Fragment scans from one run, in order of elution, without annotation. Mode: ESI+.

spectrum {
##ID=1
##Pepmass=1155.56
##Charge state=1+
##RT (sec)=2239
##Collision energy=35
| Mass | Relative |
| --- | --- |
| 423.39 | 481 |
| 566.83 | 453 |
| 799.30 | 1000 |
| 889.57 | 547 |
| 974.84 | 536 |
| 986.34 | 504 |
| 992.61 | 546 |
| 1095.57 | 624 |
| 1096.75 | 483 |
| 1134.14 | 565 |
}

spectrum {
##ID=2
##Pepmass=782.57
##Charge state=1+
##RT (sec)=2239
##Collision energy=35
| Mass | Relative |
| --- | --- |
| 502.34 | 194 |
| 520.37 | 257 |
| 598.49 | 166 |
| 599.63 | 76 |
| 641.59 | 203 |
| 683.67 | 131 |
| 721.79 | 188 |
| 722.48 | 1000 |
| 723.41 | 462 |
| 763.91 | 74 |
}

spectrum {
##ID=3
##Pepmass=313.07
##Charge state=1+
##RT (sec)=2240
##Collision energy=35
| Mass | Relative |
| --- | --- |
| 298.16 | 1000 |
| 299.17 | 37 |
}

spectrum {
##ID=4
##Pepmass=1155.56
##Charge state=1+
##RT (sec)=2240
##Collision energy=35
| Mass | Relative |
| --- | --- |
| 423.45 | 613 |
| 567.02 | 503 |
| 581.31 | 481 |
| 585.14 | 500 |
| 725.11 | 780 |
| 742.90 | 437 |
| 799.19 | 1000 |
| 817.16 | 611 |
| 923.08 | 843 |
| 975.04 | 328 |
}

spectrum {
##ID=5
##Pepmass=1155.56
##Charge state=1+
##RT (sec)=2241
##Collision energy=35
| Mass | Relative |
| --- | --- |
| 449.76 | 692 |
| 571.35 | 538 |
| 812.83 | 299 |
| 965.42 | 833 |
| 966.75 | 354 |
| 992.01 | 573 |
| 1078.76 | 396 |
| 1096.96 | 1000 |
| 1113.00 | 505 |
| 1138.86 | 615 |
}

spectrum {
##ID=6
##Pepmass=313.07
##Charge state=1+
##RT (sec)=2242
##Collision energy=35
| Mass | Relative |
| --- | --- |
| 298.12 | 1000 |
| 299.16 | 43 |
}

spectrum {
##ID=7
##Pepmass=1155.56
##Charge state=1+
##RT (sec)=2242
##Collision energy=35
| Mass | Relative |
| --- | --- |
| 423.33 | 619 |
| 566.98 | 524 |
| 581.42 | 490 |
| 585.12 | 499 |
| 725.08 | 907 |
| 742.95 | 484 |
| 799.25 | 1000 |
| 817.10 | 812 |
| 923.05 | 995 |
| 993.01 | 315 |
}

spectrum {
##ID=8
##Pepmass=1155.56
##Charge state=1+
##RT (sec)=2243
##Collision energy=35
| Mass | Relative |
| --- | --- |
| 847.39 | 385 |
| 891.54 | 484 |
| 1052.57 | 372 |
| 1071.16 | 530 |
| 1072.43 | 371 |
| 1093.15 | 266 |
| 1096.21 | 292 |
| 1124.74 | 474 |
| 1136.17 | 402 |
| 1138.11 | 1000 |
}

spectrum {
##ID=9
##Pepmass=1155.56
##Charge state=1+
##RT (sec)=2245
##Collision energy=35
| Mass | Relative |
| --- | --- |
| 446.52 | 493 |
| 676.69 | 448 |
| 791.73 | 621 |
| 818.51 | 744 |
| 826.23 | 491 |
| 855.32 | 735 |
| 991.45 | 686 |
| 1051.95 | 731 |
| 1095.85 | 600 |
| 1136.84 | 1000 |
}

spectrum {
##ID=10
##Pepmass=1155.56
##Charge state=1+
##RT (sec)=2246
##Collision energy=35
| Mass | Relative |
| --- | --- |
| 758.31 | 549 |
| 777.64 | 621 |
| 793.66 | 1000 |
| 843.40 | 539 |
| 913.45 | 501 |
| 994.41 | 714 |
| 1025.41 | 548 |
| 1066.43 | 874 |
| 1109.99 | 538 |
| 1137.39 | 625 |
}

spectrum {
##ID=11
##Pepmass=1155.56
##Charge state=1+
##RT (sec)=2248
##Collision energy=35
| Mass | Relative |
| --- | --- |
| 441.12 | 113 |
| 502.62 | 382 |
| 803.21 | 494 |
| 817.20 | 627 |
| 835.21 | 312 |
| 960.72 | 95 |
| 991.42 | 1000 |
| 1111.39 | 511 |
}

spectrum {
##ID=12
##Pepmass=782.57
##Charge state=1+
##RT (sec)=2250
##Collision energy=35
| Mass | Relative |
| --- | --- |
| 502.38 | 437 |
| 503.49 | 276 |
| 521.54 | 296 |
| 600.51 | 278 |
| 642.33 | 350 |
| 685.79 | 224 |
| 723.38 | 1000 |
| 724.63 | 742 |
| 739.40 | 367 |
| 765.51 | 505 |
}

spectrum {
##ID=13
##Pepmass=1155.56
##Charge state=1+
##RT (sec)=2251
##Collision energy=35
| Mass | Relative |
| --- | --- |
| 669.16 | 254 |
| 805.86 | 176 |
| 846.45 | 521 |
| 945.50 | 422 |
| 985.49 | 220 |
| 989.63 | 186 |
| 1053.11 | 562 |
| 1069.43 | 1000 |
| 1092.79 | 383 |
| 1137.47 | 255 |
}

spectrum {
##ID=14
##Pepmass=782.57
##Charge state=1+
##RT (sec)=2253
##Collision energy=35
| Mass | Relative |
| --- | --- |
| 477.90 | 119 |
| 503.46 | 143 |
| 504.49 | 192 |
| 641.08 | 114 |
| 643.58 | 1000 |
| 693.87 | 121 |
| 724.18 | 141 |
| 725.47 | 159 |
| 739.46 | 168 |
| 766.45 | 208 |
}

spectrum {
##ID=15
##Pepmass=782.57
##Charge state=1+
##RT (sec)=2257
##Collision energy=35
| Mass | Relative |
| --- | --- |
| 395.57 | 197 |
| 502.48 | 612 |
| 503.40 | 198 |
| 520.45 | 304 |
| 599.30 | 251 |
| 600.49 | 259 |
| 642.59 | 210 |
| 723.44 | 1000 |
| 724.51 | 691 |
| 765.48 | 554 |
}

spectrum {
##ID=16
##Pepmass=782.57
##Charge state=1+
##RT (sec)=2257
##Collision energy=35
| Mass | Relative |
| --- | --- |
| 387.62 | 119 |
| 499.08 | 92 |
| 503.77 | 87 |
| 522.48 | 120 |
| 601.58 | 101 |
| 614.47 | 107 |
| 643.54 | 1000 |
| 686.78 | 104 |
| 725.59 | 239 |
| 766.33 | 219 |
}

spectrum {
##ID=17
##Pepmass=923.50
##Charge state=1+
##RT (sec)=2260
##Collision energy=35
| Mass | Relative |
| --- | --- |
| 405.47 | 174 |
| 422.80 | 101 |
| 423.48 | 951 |
| 549.07 | 109 |
| 566.99 | 641 |
| 581.33 | 702 |
| 599.22 | 187 |
| 724.43 | 81 |
| 725.08 | 1000 |
| 742.98 | 401 |
}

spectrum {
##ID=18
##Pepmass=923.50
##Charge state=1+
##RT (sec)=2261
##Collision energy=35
| Mass | Relative |
| --- | --- |
| 405.33 | 253 |
| 423.45 | 951 |
| 441.29 | 88 |
| 548.96 | 163 |
| 566.98 | 612 |
| 581.39 | 643 |
| 585.23 | 101 |
| 599.33 | 255 |
| 725.21 | 1000 |
| 743.21 | 171 |
}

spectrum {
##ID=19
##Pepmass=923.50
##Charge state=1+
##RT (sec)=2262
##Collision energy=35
| Mass | Relative |
| --- | --- |
| 423.29 | 917 |
| 424.38 | 232 |
| 566.86 | 689 |
| 568.24 | 221 |
| 581.48 | 739 |
| 582.42 | 231 |
| 599.25 | 262 |
| 725.17 | 1000 |
| 726.05 | 270 |
| 743.07 | 246 |
}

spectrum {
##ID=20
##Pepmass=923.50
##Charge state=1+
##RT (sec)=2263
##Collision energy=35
| Mass | Relative |
| --- | --- |
| 405.40 | 120 |
| 423.28 | 642 |
| 549.26 | 69 |
| 566.40 | 66 |
| 567.04 | 444 |
| 581.37 | 641 |
| 599.19 | 131 |
| 725.14 | 1000 |
| 742.34 | 67 |
| 743.11 | 273 |
}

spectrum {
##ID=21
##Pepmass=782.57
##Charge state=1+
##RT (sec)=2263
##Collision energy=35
| Mass | Relative |
| --- | --- |
| 502.49 | 520 |
| 519.83 | 72 |
| 520.49 | 318 |
| 598.49 | 99 |
| 599.44 | 230 |
| 641.13 | 72 |
| 684.17 | 79 |
| 722.36 | 1000 |
| 723.55 | 674 |
| 763.85 | 91 |
}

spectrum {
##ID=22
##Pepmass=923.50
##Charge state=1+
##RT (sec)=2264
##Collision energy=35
| Mass | Relative |
| --- | --- |
| 405.29 | 334 |
| 423.36 | 1000 |
| 424.36 | 311 |
| 566.91 | 809 |
| 568.02 | 299 |
| 581.32 | 716 |
| 582.36 | 456 |
| 725.10 | 928 |
| 726.19 | 735 |
| 743.17 | 439 |
}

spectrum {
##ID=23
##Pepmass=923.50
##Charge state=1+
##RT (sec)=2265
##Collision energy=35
| Mass | Relative |
| --- | --- |
| 405.42 | 153 |
| 423.40 | 734 |
| 441.27 | 61 |
| 566.99 | 683 |
| 581.29 | 613 |
| 584.93 | 87 |
| 599.37 | 134 |
| 725.12 | 1000 |
| 743.09 | 287 |
| 760.76 | 70 |
}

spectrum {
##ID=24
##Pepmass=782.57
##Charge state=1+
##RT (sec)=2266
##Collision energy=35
| Mass | Relative |
| --- | --- |
| 502.45 | 312 |
| 520.43 | 87 |
| 577.43 | 51 |
| 641.48 | 103 |
| 683.78 | 40 |
| 684.65 | 65 |
| 722.37 | 1000 |
| 723.45 | 522 |
| 764.16 | 90 |
| 773.20 | 47 |
}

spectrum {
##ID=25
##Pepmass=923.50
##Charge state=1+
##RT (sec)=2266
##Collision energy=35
| Mass | Relative |
| --- | --- |
| 405.40 | 181 |
| 423.34 | 1000 |
| 424.42 | 260 |
| 567.00 | 730 |
| 581.33 | 702 |
| 599.25 | 225 |
| 724.63 | 156 |
| 725.23 | 823 |
| 726.12 | 235 |
| 743.03 | 459 |
}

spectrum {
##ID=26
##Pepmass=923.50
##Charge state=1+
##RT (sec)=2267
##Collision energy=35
| Mass | Relative |
| --- | --- |
| 405.39 | 190 |
| 423.31 | 839 |
| 549.25 | 75 |
| 567.00 | 668 |
| 581.32 | 688 |
| 584.90 | 92 |
| 599.24 | 166 |
| 724.63 | 133 |
| 725.26 | 1000 |
| 742.97 | 356 |
}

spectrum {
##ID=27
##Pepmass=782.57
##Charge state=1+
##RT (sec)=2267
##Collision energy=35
| Mass | Relative |
| --- | --- |
| 502.47 | 392 |
| 520.46 | 249 |
| 597.84 | 120 |
| 599.08 | 107 |
| 599.80 | 219 |
| 639.82 | 105 |
| 721.33 | 97 |
| 722.46 | 907 |
| 723.37 | 1000 |
| 764.24 | 182 |
}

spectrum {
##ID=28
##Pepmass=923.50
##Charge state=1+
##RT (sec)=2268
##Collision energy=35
| Mass | Relative |
| --- | --- |
| 405.46 | 168 |
| 423.42 | 724 |
| 424.40 | 172 |
| 566.99 | 693 |
| 581.34 | 619 |
| 582.34 | 95 |
| 599.26 | 143 |
| 725.16 | 1000 |
| 726.19 | 277 |
| 742.98 | 227 |
}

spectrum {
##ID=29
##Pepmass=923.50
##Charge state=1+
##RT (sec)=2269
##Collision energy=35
| Mass | Relative |
| --- | --- |
| 405.32 | 159 |
| 423.34 | 844 |
| 549.08 | 88 |
| 567.01 | 553 |
| 580.86 | 109 |
| 581.47 | 598 |
| 584.98 | 70 |
| 599.36 | 185 |
| 725.11 | 1000 |
| 743.09 | 261 |
}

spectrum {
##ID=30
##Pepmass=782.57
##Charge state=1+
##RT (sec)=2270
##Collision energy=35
| Mass | Relative |
| --- | --- |
| 502.34 | 370 |
| 519.95 | 74 |
| 520.66 | 68 |
| 598.67 | 94 |
| 599.68 | 103 |
| 641.64 | 66 |
| 682.57 | 42 |
| 683.73 | 45 |
| 722.35 | 1000 |
| 723.42 | 688 |
}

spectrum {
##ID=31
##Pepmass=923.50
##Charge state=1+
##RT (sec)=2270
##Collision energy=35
| Mass | Relative |
| --- | --- |
| 405.36 | 195 |
| 423.36 | 843 |
| 567.05 | 654 |
| 568.15 | 139 |
| 581.34 | 614 |
| 582.46 | 144 |
| 725.09 | 1000 |
| 726.24 | 257 |
| 743.08 | 292 |
| 744.07 | 135 |
}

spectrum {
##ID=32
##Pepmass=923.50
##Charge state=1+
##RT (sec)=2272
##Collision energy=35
| Mass | Relative |
| --- | --- |
| 365.47 | 55 |
| 405.26 | 195 |
| 423.34 | 899 |
| 549.40 | 62 |
| 566.94 | 599 |
| 581.37 | 729 |
| 584.94 | 110 |
| 599.28 | 183 |
| 725.22 | 1000 |
| 742.96 | 256 |
}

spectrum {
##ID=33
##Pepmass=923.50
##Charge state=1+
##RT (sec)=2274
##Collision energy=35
| Mass | Relative |
| --- | --- |
| 405.50 | 240 |
| 423.36 | 1000 |
| 566.95 | 652 |
| 580.93 | 115 |
| 581.53 | 646 |
| 599.16 | 216 |
| 724.49 | 112 |
| 725.21 | 950 |
| 743.23 | 137 |
| 904.92 | 110 |
}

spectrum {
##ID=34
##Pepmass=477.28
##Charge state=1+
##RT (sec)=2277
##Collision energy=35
| Mass | Relative |
| --- | --- |
| 335.27 | 1000 |
| 336.29 | 68 |
| 459.32 | 47 |
}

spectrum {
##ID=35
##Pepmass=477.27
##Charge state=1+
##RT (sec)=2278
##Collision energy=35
| Mass | Relative |
| --- | --- |
| 335.33 | 1000 |
| 336.45 | 59 |
| 459.27 | 42 |
}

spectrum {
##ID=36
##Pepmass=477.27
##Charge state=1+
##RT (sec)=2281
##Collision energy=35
| Mass | Relative |
| --- | --- |
| 335.30 | 1000 |
| 336.31 | 62 |
| 459.17 | 51 |
}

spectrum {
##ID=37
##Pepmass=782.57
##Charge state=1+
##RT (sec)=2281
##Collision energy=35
| Mass | Relative |
| --- | --- |
| 502.53 | 325 |
| 503.53 | 356 |
| 520.32 | 294 |
| 521.35 | 399 |
| 600.52 | 646 |
| 685.74 | 216 |
| 722.78 | 189 |
| 724.35 | 1000 |
| 764.57 | 154 |
| 765.27 | 187 |
}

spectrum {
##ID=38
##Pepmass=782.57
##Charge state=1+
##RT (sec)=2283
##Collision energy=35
| Mass | Relative |
| --- | --- |
| 502.49 | 279 |
| 503.49 | 295 |
| 520.38 | 130 |
| 521.47 | 358 |
| 599.28 | 128 |
| 600.76 | 137 |
| 685.64 | 153 |
| 723.41 | 738 |
| 724.37 | 1000 |
| 765.43 | 287 |
}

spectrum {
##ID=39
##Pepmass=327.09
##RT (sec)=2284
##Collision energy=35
| Mass | Relative |
| --- | --- |
| 241.20 | 78 |
| 269.18 | 379 |
| 271.16 | 156 |
| 283.16 | 70 |
| 297.17 | 1000 |
| 298.18 | 111 |
| 299.13 | 60 |
| 309.27 | 130 |
| 311.31 | 79 |
| 312.19 | 244 |
}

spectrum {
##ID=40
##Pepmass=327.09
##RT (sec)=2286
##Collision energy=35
| Mass | Relative |
| --- | --- |
| 241.21 | 68 |
| 269.22 | 395 |
| 271.15 | 152 |
| 283.16 | 60 |
| 297.17 | 1000 |
| 298.19 | 100 |
| 299.24 | 71 |
| 309.26 | 159 |
| 311.26 | 70 |
| 312.14 | 217 |
}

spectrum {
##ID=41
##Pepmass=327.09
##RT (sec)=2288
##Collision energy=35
| Mass | Relative |
| --- | --- |
| 241.03 | 73 |
| 269.13 | 422 |
| 271.23 | 173 |
| 283.20 | 70 |
| 297.17 | 1000 |
| 298.24 | 117 |
| 299.18 | 74 |
| 309.30 | 272 |
| 311.14 | 70 |
| 312.24 | 244 |
}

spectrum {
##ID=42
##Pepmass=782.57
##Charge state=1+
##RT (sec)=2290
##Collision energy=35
| Mass | Relative |
| --- | --- |
| 387.46 | 127 |
| 502.34 | 135 |
| 520.40 | 163 |
| 521.61 | 121 |
| 522.40 | 172 |
| 622.68 | 183 |
| 643.45 | 1000 |
| 724.45 | 309 |
| 765.99 | 136 |
| 766.70 | 176 |
}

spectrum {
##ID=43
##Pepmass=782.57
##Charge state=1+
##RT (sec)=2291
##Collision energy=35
| Mass | Relative |
| --- | --- |
| 502.55 | 109 |
| 520.51 | 46 |
| 597.59 | 105 |
| 598.67 | 51 |
| 684.71 | 47 |
| 721.43 | 1000 |
| 722.41 | 481 |
| 723.44 | 214 |
| 724.59 | 76 |
| 763.30 | 91 |
}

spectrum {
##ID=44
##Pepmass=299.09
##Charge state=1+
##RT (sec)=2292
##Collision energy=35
| Mass | Relative |
| --- | --- |
| 243.28 | 111 |
| 271.13 | 1000 |
}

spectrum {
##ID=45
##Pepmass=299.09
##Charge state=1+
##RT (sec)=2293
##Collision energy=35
| Mass | Relative |
| --- | --- |
| 243.17 | 124 |
| 271.20 | 1000 |
}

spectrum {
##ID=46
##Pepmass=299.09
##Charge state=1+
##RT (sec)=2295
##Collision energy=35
| Mass | Relative |
| --- | --- |
| 243.16 | 119 |
| 271.14 | 1000 |
}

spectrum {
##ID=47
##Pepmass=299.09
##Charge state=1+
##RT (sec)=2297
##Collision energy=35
| Mass | Relative |
| --- | --- |
| 243.18 | 126 |
| 271.19 | 1000 |
}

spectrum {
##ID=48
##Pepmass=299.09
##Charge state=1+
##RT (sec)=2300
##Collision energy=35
| Mass | Relative |
| --- | --- |
| 243.21 | 117 |
| 271.15 | 1000 |
| 281.16 | 12 |
}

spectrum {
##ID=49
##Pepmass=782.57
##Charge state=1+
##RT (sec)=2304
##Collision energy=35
| Mass | Relative |
| --- | --- |
| 387.40 | 190 |
| 502.35 | 651 |
| 504.44 | 348 |
| 641.50 | 289 |
| 643.52 | 1000 |
| 724.48 | 373 |
| 725.38 | 168 |
| 759.33 | 184 |
| 766.38 | 159 |
| 767.07 | 195 |
}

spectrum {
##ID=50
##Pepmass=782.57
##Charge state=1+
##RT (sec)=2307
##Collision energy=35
| Mass | Relative |
| --- | --- |
| 387.44 | 335 |
| 502.55 | 564 |
| 503.43 | 210 |
| 521.70 | 212 |
| 640.60 | 185 |
| 643.14 | 879 |
| 643.77 | 1000 |
| 724.52 | 595 |
| 761.06 | 192 |
| 766.36 | 376 |
}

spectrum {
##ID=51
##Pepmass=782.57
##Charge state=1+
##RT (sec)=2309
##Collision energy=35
| Mass | Relative |
| --- | --- |
| 387.45 | 197 |
| 504.52 | 241 |
| 641.16 | 228 |
| 643.61 | 1000 |
| 686.15 | 173 |
| 686.81 | 194 |
| 724.72 | 371 |
| 725.51 | 200 |
| 741.83 | 176 |
| 766.41 | 233 |
}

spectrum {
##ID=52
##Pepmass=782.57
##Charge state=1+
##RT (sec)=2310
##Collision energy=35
| Mass | Relative |
| --- | --- |
| 502.49 | 392 |
| 520.44 | 427 |
| 598.54 | 101 |
| 599.54 | 146 |
| 641.34 | 229 |
| 721.55 | 99 |
| 722.47 | 1000 |
| 723.54 | 767 |
| 763.42 | 83 |
| 764.30 | 202 |
}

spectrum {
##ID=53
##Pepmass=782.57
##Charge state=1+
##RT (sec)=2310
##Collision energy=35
| Mass | Relative |
| --- | --- |
| 502.47 | 282 |
| 503.35 | 299 |
| 520.60 | 366 |
| 521.64 | 263 |
| 611.33 | 267 |
| 642.67 | 285 |
| 685.73 | 324 |
| 723.46 | 1000 |
| 724.59 | 805 |
| 765.52 | 574 |
}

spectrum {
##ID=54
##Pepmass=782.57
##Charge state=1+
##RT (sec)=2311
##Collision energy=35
| Mass | Relative |
| --- | --- |
| 387.51 | 527 |
| 502.46 | 127 |
| 504.48 | 235 |
| 520.64 | 118 |
| 601.55 | 129 |
| 643.54 | 1000 |
| 724.50 | 395 |
| 725.69 | 267 |
| 741.38 | 213 |
| 766.40 | 157 |
}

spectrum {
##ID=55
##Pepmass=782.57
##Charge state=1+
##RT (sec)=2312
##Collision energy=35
| Mass | Relative |
| --- | --- |
| 502.91 | 468 |
| 503.75 | 229 |
| 520.45 | 146 |
| 600.06 | 219 |
| 642.47 | 201 |
| 685.67 | 362 |
| 723.26 | 468 |
| 724.41 | 1000 |
| 739.86 | 212 |
| 765.43 | 354 |
}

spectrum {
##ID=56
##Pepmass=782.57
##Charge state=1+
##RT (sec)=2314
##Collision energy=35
| Mass | Relative |
| --- | --- |
| 502.56 | 237 |
| 520.45 | 158 |
| 598.69 | 61 |
| 599.63 | 124 |
| 639.72 | 57 |
| 641.60 | 88 |
| 721.47 | 110 |
| 722.34 | 1000 |
| 723.46 | 499 |
| 764.43 | 40 |
}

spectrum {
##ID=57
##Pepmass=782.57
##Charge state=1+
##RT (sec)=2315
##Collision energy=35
| Mass | Relative |
| --- | --- |
| 387.41 | 314 |
| 503.47 | 312 |
| 504.38 | 193 |
| 601.18 | 260 |
| 642.81 | 275 |
| 643.55 | 1000 |
| 724.57 | 250 |
| 725.62 | 458 |
| 748.49 | 257 |
| 765.79 | 178 |
}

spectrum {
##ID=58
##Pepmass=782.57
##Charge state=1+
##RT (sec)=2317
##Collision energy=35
| Mass | Relative |
| --- | --- |
| 502.46 | 365 |
| 503.63 | 297 |
| 520.80 | 375 |
| 600.60 | 181 |
| 606.45 | 179 |
| 642.31 | 340 |
| 685.57 | 250 |
| 723.49 | 691 |
| 724.51 | 1000 |
| 765.79 | 274 |
}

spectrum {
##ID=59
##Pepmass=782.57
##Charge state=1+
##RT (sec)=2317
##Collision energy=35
| Mass | Relative |
| --- | --- |
| 387.39 | 264 |
| 489.26 | 194 |
| 504.52 | 253 |
| 522.45 | 391 |
| 642.99 | 190 |
| 643.60 | 1000 |
| 723.99 | 219 |
| 725.34 | 138 |
| 740.08 | 144 |
| 766.47 | 186 |
}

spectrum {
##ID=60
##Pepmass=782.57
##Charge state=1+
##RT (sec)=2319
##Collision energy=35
| Mass | Relative |
| --- | --- |
| 387.45 | 326 |
| 502.53 | 263 |
| 504.60 | 345 |
| 520.42 | 285 |
| 521.71 | 199 |
| 643.61 | 1000 |
| 724.30 | 412 |
| 725.31 | 278 |
| 740.37 | 198 |
| 766.31 | 403 |
}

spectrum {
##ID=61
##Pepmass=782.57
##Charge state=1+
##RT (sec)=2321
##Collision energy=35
| Mass | Relative |
| --- | --- |
| 502.35 | 354 |
| 520.40 | 137 |
| 577.78 | 64 |
| 598.58 | 126 |
| 599.53 | 152 |
| 641.17 | 70 |
| 684.63 | 56 |
| 721.94 | 296 |
| 722.54 | 1000 |
| 723.53 | 622 |
}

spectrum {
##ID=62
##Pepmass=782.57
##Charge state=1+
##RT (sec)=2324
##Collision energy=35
| Mass | Relative |
| --- | --- |
| 387.36 | 369 |
| 502.62 | 280 |
| 503.51 | 150 |
| 504.67 | 220 |
| 643.05 | 312 |
| 643.66 | 1000 |
| 686.63 | 242 |
| 725.53 | 325 |
| 740.66 | 283 |
| 766.41 | 237 |
}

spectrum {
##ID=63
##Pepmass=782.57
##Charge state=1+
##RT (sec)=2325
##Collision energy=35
| Mass | Relative |
| --- | --- |
| 385.49 | 112 |
| 502.59 | 271 |
| 520.47 | 170 |
| 598.87 | 101 |
| 599.70 | 225 |
| 640.31 | 48 |
| 641.54 | 168 |
| 721.73 | 120 |
| 722.48 | 1000 |
| 723.46 | 902 |
}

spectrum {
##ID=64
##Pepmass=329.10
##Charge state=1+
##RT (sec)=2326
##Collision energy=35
| Mass | Relative |
| --- | --- |
| 252.93 | 20 |
| 297.15 | 1000 |
| 301.11 | 12 |
| 310.32 | 11 |
}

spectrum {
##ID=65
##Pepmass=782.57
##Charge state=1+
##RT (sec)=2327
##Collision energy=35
| Mass | Relative |
| --- | --- |
| 502.44 | 124 |
| 520.36 | 143 |
| 597.53 | 95 |
| 721.39 | 1000 |
| 722.53 | 354 |
| 723.39 | 147 |
| 724.38 | 63 |
| 749.84 | 52 |
| 763.24 | 47 |
| 764.58 | 65 |
}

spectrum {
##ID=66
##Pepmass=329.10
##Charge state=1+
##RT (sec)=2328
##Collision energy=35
| Mass | Relative |
| --- | --- |
| 253.05 | 18 |
| 297.18 | 1000 |
| 310.37 | 14 |
}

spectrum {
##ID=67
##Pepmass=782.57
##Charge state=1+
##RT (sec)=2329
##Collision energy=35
| Mass | Relative |
| --- | --- |
| 502.31 | 89 |
| 503.59 | 42 |
| 520.45 | 92 |
| 597.59 | 150 |
| 639.32 | 58 |
| 721.40 | 1000 |
| 722.46 | 281 |
| 723.49 | 256 |
| 763.21 | 75 |
| 765.21 | 42 |
}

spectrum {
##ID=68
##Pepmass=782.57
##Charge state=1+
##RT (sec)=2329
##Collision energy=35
| Mass | Relative |
| --- | --- |
| 502.66 | 383 |
| 503.42 | 412 |
| 520.48 | 214 |
| 527.49 | 203 |
| 642.56 | 297 |
| 723.29 | 362 |
| 724.41 | 1000 |
| 737.47 | 204 |
| 747.49 | 227 |
| 765.54 | 243 |
}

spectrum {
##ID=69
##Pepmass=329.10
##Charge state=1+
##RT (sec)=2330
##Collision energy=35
| Mass | Relative |
| --- | --- |
| 250.98 | 13 |
| 252.97 | 30 |
| 297.15 | 1000 |
| 310.54 | 21 |
| 311.34 | 12 |
}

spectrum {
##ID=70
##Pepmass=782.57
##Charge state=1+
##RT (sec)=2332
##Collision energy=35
| Mass | Relative |
| --- | --- |
| 319.39 | 184 |
| 387.46 | 249 |
| 502.26 | 279 |
| 503.54 | 185 |
| 504.68 | 256 |
| 522.57 | 265 |
| 643.41 | 1000 |
| 724.59 | 203 |
| 725.47 | 240 |
| 766.57 | 237 |
}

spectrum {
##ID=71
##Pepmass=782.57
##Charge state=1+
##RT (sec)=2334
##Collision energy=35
| Mass | Relative |
| --- | --- |
| 387.31 | 492 |
| 502.57 | 263 |
| 504.53 | 240 |
| 643.70 | 1000 |
| 724.05 | 498 |
| 725.02 | 282 |
| 739.53 | 134 |
| 740.54 | 127 |
| 765.83 | 148 |
| 766.68 | 143 |
}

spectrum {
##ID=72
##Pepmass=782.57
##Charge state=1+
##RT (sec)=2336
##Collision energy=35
| Mass | Relative |
| --- | --- |
| 387.22 | 257 |
| 503.60 | 185 |
| 504.51 | 315 |
| 601.56 | 193 |
| 643.66 | 1000 |
| 648.61 | 199 |
| 725.42 | 402 |
| 739.33 | 158 |
| 741.47 | 195 |
| 766.57 | 183 |
}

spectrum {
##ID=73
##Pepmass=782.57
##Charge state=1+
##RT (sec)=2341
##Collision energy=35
| Mass | Relative |
| --- | --- |
| 387.33 | 252 |
| 502.45 | 215 |
| 504.56 | 215 |
| 520.43 | 151 |
| 521.40 | 163 |
| 600.68 | 159 |
| 643.62 | 1000 |
| 724.38 | 465 |
| 725.62 | 219 |
| 766.57 | 295 |
}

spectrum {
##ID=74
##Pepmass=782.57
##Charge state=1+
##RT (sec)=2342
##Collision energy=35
| Mass | Relative |
| --- | --- |
| 502.50 | 262 |
| 520.32 | 99 |
| 522.37 | 34 |
| 598.46 | 69 |
| 599.56 | 137 |
| 641.40 | 171 |
| 684.44 | 89 |
| 722.46 | 1000 |
| 723.33 | 493 |
| 764.17 | 47 |
}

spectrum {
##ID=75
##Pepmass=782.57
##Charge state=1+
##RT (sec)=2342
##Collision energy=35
| Mass | Relative |
| --- | --- |
| 502.40 | 340 |
| 503.54 | 293 |
| 512.54 | 66 |
| 520.57 | 306 |
| 521.56 | 96 |
| 642.53 | 141 |
| 723.24 | 636 |
| 724.48 | 1000 |
| 739.62 | 118 |
| 765.39 | 161 |
}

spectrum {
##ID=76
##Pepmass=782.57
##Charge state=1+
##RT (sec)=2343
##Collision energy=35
| Mass | Relative |
| --- | --- |
| 502.56 | 181 |
| 503.59 | 198 |
| 520.38 | 144 |
| 522.57 | 170 |
| 643.54 | 1000 |
| 724.67 | 354 |
| 725.54 | 131 |
| 740.84 | 150 |
| 766.04 | 189 |
| 766.76 | 152 |
}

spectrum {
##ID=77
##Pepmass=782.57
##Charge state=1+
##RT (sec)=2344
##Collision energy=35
| Mass | Relative |
| --- | --- |
| 502.56 | 196 |
| 503.46 | 201 |
| 521.32 | 427 |
| 598.09 | 154 |
| 709.30 | 206 |
| 723.99 | 1000 |
| 724.81 | 186 |
| 740.58 | 158 |
| 753.60 | 142 |
| 765.27 | 342 |
}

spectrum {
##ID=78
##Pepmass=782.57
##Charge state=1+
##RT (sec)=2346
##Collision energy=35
| Mass | Relative |
| --- | --- |
| 502.56 | 308 |
| 503.53 | 336 |
| 520.27 | 256 |
| 521.30 | 239 |
| 600.68 | 266 |
| 642.50 | 588 |
| 685.47 | 292 |
| 723.20 | 271 |
| 724.35 | 1000 |
| 765.51 | 353 |
}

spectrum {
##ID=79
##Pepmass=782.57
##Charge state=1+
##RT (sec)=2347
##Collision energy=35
| Mass | Relative |
| --- | --- |
| 387.21 | 201 |
| 502.47 | 140 |
| 520.34 | 96 |
| 522.33 | 128 |
| 614.81 | 89 |
| 643.51 | 1000 |
| 704.68 | 137 |
| 724.50 | 197 |
| 725.50 | 182 |
| 741.38 | 188 |
}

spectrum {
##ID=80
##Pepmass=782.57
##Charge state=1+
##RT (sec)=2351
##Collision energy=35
| Mass | Relative |
| --- | --- |
| 387.35 | 195 |
| 502.34 | 169 |
| 504.15 | 241 |
| 520.19 | 100 |
| 522.22 | 113 |
| 629.35 | 83 |
| 643.53 | 1000 |
| 724.61 | 285 |
| 725.71 | 73 |
| 766.65 | 179 |
}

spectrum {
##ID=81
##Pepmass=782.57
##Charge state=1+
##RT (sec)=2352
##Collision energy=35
| Mass | Relative |
| --- | --- |
| 502.51 | 292 |
| 520.37 | 301 |
| 599.51 | 89 |
| 603.27 | 174 |
| 641.40 | 133 |
| 684.09 | 120 |
| 721.69 | 162 |
| 722.42 | 1000 |
| 723.54 | 695 |
| 738.68 | 103 |
}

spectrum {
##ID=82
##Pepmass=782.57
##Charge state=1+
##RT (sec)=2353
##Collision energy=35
| Mass | Relative |
| --- | --- |
| 387.37 | 104 |
| 502.43 | 215 |
| 504.56 | 92 |
| 522.54 | 105 |
| 622.46 | 82 |
| 642.54 | 99 |
| 643.62 | 1000 |
| 725.69 | 88 |
| 741.46 | 94 |
| 766.52 | 275 |
}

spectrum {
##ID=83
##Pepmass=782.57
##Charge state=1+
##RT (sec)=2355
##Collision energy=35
| Mass | Relative |
| --- | --- |
| 387.35 | 131 |
| 502.52 | 256 |
| 503.56 | 266 |
| 504.44 | 155 |
| 522.49 | 201 |
| 642.84 | 183 |
| 643.60 | 1000 |
| 724.36 | 486 |
| 725.75 | 266 |
| 766.17 | 162 |
}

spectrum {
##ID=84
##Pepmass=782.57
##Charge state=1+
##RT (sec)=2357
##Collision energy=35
| Mass | Relative |
| --- | --- |
| 502.51 | 138 |
| 520.48 | 117 |
| 643.40 | 1000 |
| 686.51 | 107 |
| 724.50 | 502 |
| 725.45 | 255 |
| 738.79 | 141 |
| 739.51 | 206 |
| 740.85 | 172 |
| 766.53 | 234 |
}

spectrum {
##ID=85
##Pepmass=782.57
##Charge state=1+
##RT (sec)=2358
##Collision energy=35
| Mass | Relative |
| --- | --- |
| 502.29 | 161 |
| 520.41 | 138 |
| 598.52 | 67 |
| 599.57 | 95 |
| 603.45 | 76 |
| 641.53 | 169 |
| 721.43 | 111 |
| 722.41 | 1000 |
| 723.43 | 629 |
| 764.63 | 65 |
}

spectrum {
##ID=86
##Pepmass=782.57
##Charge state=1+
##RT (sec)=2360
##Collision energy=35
| Mass | Relative |
| --- | --- |
| 502.56 | 529 |
| 520.30 | 247 |
| 612.65 | 193 |
| 614.65 | 215 |
| 643.58 | 1000 |
| 724.35 | 814 |
| 738.60 | 194 |
| 739.29 | 205 |
| 741.42 | 199 |
| 766.52 | 354 |
}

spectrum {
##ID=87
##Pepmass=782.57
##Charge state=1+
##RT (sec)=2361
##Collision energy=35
| Mass | Relative |
| --- | --- |
| 503.68 | 493 |
| 520.52 | 447 |
| 521.37 | 337 |
| 531.10 | 218 |
| 600.56 | 363 |
| 604.48 | 271 |
| 685.72 | 305 |
| 723.38 | 729 |
| 724.50 | 1000 |
| 765.52 | 493 |
}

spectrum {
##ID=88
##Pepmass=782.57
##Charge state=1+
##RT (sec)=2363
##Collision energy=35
| Mass | Relative |
| --- | --- |
| 502.48 | 595 |
| 503.39 | 806 |
| 520.41 | 331 |
| 521.39 | 416 |
| 600.60 | 420 |
| 685.67 | 394 |
| 722.41 | 214 |
| 723.29 | 726 |
| 724.51 | 1000 |
| 764.87 | 268 |
}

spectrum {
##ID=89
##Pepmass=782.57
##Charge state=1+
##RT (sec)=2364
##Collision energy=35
| Mass | Relative |
| --- | --- |
| 387.38 | 141 |
| 502.43 | 214 |
| 503.50 | 258 |
| 521.56 | 202 |
| 642.40 | 176 |
| 643.44 | 1000 |
| 686.48 | 300 |
| 724.28 | 568 |
| 739.80 | 222 |
| 740.46 | 187 |
}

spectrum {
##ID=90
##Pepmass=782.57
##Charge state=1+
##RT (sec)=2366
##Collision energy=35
| Mass | Relative |
| --- | --- |
| 387.51 | 74 |
| 502.61 | 246 |
| 503.53 | 102 |
| 520.43 | 138 |
| 521.22 | 123 |
| 643.44 | 1000 |
| 724.41 | 380 |
| 738.19 | 78 |
| 741.41 | 144 |
| 766.15 | 170 |
}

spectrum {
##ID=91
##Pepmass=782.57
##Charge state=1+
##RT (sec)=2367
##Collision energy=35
| Mass | Relative |
| --- | --- |
| 502.54 | 318 |
| 520.52 | 218 |
| 598.96 | 104 |
| 599.72 | 150 |
| 641.45 | 279 |
| 719.19 | 78 |
| 721.62 | 234 |
| 722.37 | 846 |
| 723.46 | 1000 |
| 738.53 | 94 |
}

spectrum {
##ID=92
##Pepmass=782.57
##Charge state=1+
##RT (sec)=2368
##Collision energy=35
| Mass | Relative |
| --- | --- |
| 387.40 | 87 |
| 520.20 | 102 |
| 522.50 | 117 |
| 618.44 | 61 |
| 643.53 | 1000 |
| 724.24 | 164 |
| 725.59 | 120 |
| 741.40 | 72 |
| 760.77 | 63 |
| 766.26 | 184 |
}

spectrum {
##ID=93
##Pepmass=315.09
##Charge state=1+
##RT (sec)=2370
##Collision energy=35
| Mass | Relative |
| --- | --- |
| 163.02 | 31 |
| 259.22 | 234 |
| 287.16 | 1000 |
}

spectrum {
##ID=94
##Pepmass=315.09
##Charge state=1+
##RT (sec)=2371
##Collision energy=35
| Mass | Relative |
| --- | --- |
| 163.16 | 29 |
| 259.17 | 214 |
| 272.14 | 10 |
| 287.16 | 1000 |
}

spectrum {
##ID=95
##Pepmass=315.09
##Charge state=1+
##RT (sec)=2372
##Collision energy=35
| Mass | Relative |
| --- | --- |
| 163.09 | 36 |
| 259.21 | 265 |
| 260.31 | 40 |
| 272.12 | 11 |
| 283.10 | 13 |
| 287.17 | 1000 |
| 288.08 | 159 |
}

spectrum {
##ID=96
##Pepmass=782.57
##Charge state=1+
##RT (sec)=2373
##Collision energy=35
| Mass | Relative |
| --- | --- |
| 502.32 | 223 |
| 520.34 | 72 |
| 597.69 | 58 |
| 598.62 | 130 |
| 599.56 | 164 |
| 641.74 | 68 |
| 683.69 | 94 |
| 722.35 | 1000 |
| 723.46 | 516 |
| 764.41 | 66 |
}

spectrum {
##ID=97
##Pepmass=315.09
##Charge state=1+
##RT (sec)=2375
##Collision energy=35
| Mass | Relative |
| --- | --- |
| 163.09 | 30 |
| 259.16 | 221 |
| 287.18 | 1000 |
}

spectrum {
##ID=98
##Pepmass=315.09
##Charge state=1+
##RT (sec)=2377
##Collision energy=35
| Mass | Relative |
| --- | --- |
| 163.05 | 30 |
| 259.20 | 220 |
| 287.13 | 1000 |
}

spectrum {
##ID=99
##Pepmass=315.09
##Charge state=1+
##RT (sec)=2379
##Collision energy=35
| Mass | Relative |
| --- | --- |
| 163.12 | 35 |
| 259.18 | 242 |
| 272.25 | 12 |
| 283.31 | 11 |
| 287.16 | 1000 |
| 297.22 | 14 |
}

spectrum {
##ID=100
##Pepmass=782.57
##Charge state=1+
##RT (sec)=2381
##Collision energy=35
| Mass | Relative |
| --- | --- |
| 387.45 | 191 |
| 502.55 | 167 |
| 503.28 | 188 |
| 522.41 | 149 |
| 600.79 | 146 |
| 643.10 | 419 |
| 643.74 | 1000 |
| 725.60 | 189 |
| 741.63 | 184 |
| 766.62 | 179 |
}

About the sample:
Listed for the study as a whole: Medicago truncatula, blank sample
MS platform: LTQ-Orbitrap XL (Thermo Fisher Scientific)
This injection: cultivar: Jemalong A17; treatment: 15N-labeled; organism: Medicago truncatula; tissue: shoot
Project: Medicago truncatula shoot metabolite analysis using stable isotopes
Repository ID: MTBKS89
